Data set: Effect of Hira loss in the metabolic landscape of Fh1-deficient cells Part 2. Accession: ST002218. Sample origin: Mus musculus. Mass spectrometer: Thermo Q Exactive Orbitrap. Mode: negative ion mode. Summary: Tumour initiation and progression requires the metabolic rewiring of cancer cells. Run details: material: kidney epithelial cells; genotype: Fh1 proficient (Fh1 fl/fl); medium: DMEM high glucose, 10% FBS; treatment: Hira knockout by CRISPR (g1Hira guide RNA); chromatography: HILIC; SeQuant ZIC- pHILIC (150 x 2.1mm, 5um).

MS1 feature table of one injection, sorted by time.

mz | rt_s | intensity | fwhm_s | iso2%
240.144 | 589 | 1.0e5 | 33 | -
253.988 | 589 | 9.6e4 | 21 | -
174.077 | 589 | 9.6e4 | 30 | -
381.204 | 589 | 8.3e4 | 26 | -
269.983 | 589 | 6.9e4 | 14 | -
93.046 | 590 | 2.8e5 | 21 | -
428.110 | 590 | 2.1e5 | 10 | -
224.093 | 590 | 7.0e4 | 26 | -
411.166 | 592 | 5.9e5 | 14 | -
155.059 | 592 | 4.1e5 | 28 | -
154.069 | 592 | 2.6e5 | 21 | -
301.059 | 592 | 1.4e5 | 21 | -
341.120 | 592 | 1.1e5 | 11 | -
394.147 | 592 | 9.5e4 | 10 | -
228.064 | 592 | 8.4e4 | 8 | -
136.052 | 592 | 7.6e4 | 15 | -
154.083 | 592 | 6.9e4 | 20 | -
131.046 | 593 | 1.7e5 | 13 | -
354.073 | 593 | 1.5e5 | 18 | -
303.084 | 593 | 9.1e4 | 15 | -
154.071 | 593 | 8.4e4 | 26 | -
178.072 | 593 | 8.4e4 | 31 | -
358.126 | 593 | 7.2e4 | 11 | -
127.051 | 594 | 1.7e5 | 13 | -
336.142 | 594 | 1.0e5 | 19 | -
154.081 | 594 | 7.5e4 | 21 | -
592.199 | 594 | 7.4e4 | 15 | -
73.030 | 595 | 9.0e5 | 19 | -
309.132 | 595 | 7.0e5 | 21 | -
108.013 | 595 | 4.9e5 | 4 | -
331.114 | 595 | 1.4e5 | 20 | -
545.223 | 595 | 1.4e5 | 10 | -
282.066 | 595 | 8.1e4 | 10 | -
94.993 | 595 | 7.2e4 | 26 | -
413.135 | 597 | 3.5e5 | 11 | -
219.187 | 597 | 1.1e5 | 21 | -
154.051 | 597 | 8.9e4 | 16 | -
154.043 | 597 | 8.7e4 | 15 | -
244.171 | 597 | 7.7e4 | 13 | -
143.556 | 598 | 1.9e5 | 9 | -
